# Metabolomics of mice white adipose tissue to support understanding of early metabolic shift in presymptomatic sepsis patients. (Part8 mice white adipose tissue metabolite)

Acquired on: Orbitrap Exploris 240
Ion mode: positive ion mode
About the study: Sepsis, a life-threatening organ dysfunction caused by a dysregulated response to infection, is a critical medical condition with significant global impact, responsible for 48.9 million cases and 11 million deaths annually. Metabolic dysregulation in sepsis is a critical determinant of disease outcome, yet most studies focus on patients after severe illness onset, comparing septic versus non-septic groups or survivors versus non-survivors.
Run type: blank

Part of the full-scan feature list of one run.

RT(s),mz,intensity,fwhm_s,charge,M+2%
687,142.123,6.7e4,7,-,-
687,522.753,6.5e4,7,-,-
688,702.536,3.9e5,9,-,-
688,617.384,8.3e4,9,-,-
688,127.075,7.9e4,20,-,-
688,469.295,7.7e4,12,-,-
688,73.969,7.5e4,15,-,-
688,331.889,6.7e4,20,-,-
688,448.350,6.3e4,5,-,-
688,330.008,6.3e4,8,-,-
688,555.354,5.7e4,7,-,-
688,159.946,5.5e4,9,-,-
689,469.329,8.6e4,36,-,-
689,103.050,7.5e4,11,-,-
689,215.126,7.1e4,22,-,-
689,148.097,5.5e4,4,-,-
689,144.066,7.6e4,19,-,-
689,152.969,6.8e4,19,-,-
689,243.195,6.5e4,7,-,-
689,454.767,6.4e4,8,-,-
689,328.012,5.9e4,5,-,-
689,121.954,5.9e4,8,-,-
689,88.087,5.8e4,13,-,-
690,172.170,7.3e4,11,-,-
690,384.838,7.0e4,5,-,-
690,246.178,7.0e4,28,-,-
690,632.278,6.2e4,9,-,-
690,229.143,6.0e4,24,-,-
690,313.310,5.3e4,4,-,-
691,190.988,9.7e4,173,-,-
691,670.232,6.3e4,13,-,-
691,496.421,5.9e4,19,-,-
691,492.364,6.6e4,12,-,-
691,434.852,5.8e4,8,-,-
692,553.407,4.9e5,26,-,-
692,548.452,2.4e5,33,1,-
692,513.415,1.8e5,20,-,-
692,135.969,6.2e4,20,-,-
692,143.107,5.1e4,4,-,-
693,200.165,8.7e4,9,-,-
693,111.080,8.2e4,168,-,-
693,207.159,6.9e4,28,-,-
693,181.987,6.2e4,6,-,-
693,89.964,7.3e4,18,-,-
693,129.048,6.7e4,11,-,-
693,153.127,6.4e4,26,-,-
694,97.101,7.9e4,31,-,-
694,285.206,6.9e4,14,-,-
694,287.269,6.5e4,12,-,-
694,185.154,6.3e4,7,-,-
694,197.154,8.2e4,40,-,-
694,684.203,7.7e4,11,-,-
694,747.567,7.2e4,3,-,-
694,549.508,6.1e4,5,-,-
694,218.211,6.1e4,5,-,-
694,376.819,5.5e4,5,-,-
695,143.070,7.9e4,50,-,-
695,601.374,7.2e4,9,-,-
695,225.185,7.1e4,8,-,-
695,326.147,6.3e4,6,-,-
695,106.086,5.9e4,6,-,-
696,269.137,5.3e4,6,-,-
696,664.662,4.9e4,6,-,-
696,554.409,1.6e5,20,-,-
696,579.362,7.9e4,6,-,-
696,113.096,7.8e4,25,-,-
696,295.225,6.8e4,5,-,-
696,440.268,5.8e4,5,-,-
697,384.838,6.6e4,6,-,-
697,230.890,6.2e4,5,-,-
697,719.703,5.7e4,5,-,-
698,426.325,1.3e5,7,-,-
698,206.988,7.0e4,13,-,-
698,287.149,6.8e4,5,-,-
698,538.539,6.7e4,11,-,-
698,300.290,6.4e4,27,-,-
698,528.438,6.3e4,3,-,-
698,158.118,5.4e4,8,-,-
698,551.346,9.7e4,20,-,-
698,187.096,7.1e4,27,-,-
699,371.363,3.0e5,5,1,-
700,255.232,4.6e5,6,1,-
700,237.221,1.4e5,8,-,-
700,277.214,1.3e5,7,-,-
700,152.969,6.9e4,5,-,-
700,88.022,5.8e4,9,-,-
700,394.353,2.5e5,10,1,-
700,272.258,2.3e5,7,-,-
700,185.154,9.1e4,8,-,-
700,135.117,8.6e4,135,-,-
700,543.842,8.1e4,21,-,-
700,87.085,8.0e4,9,-,-
700,241.180,7.5e4,20,-,-
700,467.875,7.2e4,59,-,-
700,339.251,7.1e4,5,-,-
700,177.956,6.8e4,18,-,-
700,215.126,6.5e4,5,-,-
700,135.969,5.8e4,9,-,-
701,70.065,8.7e4,101,-,-
701,337.235,8.5e4,4,-,-
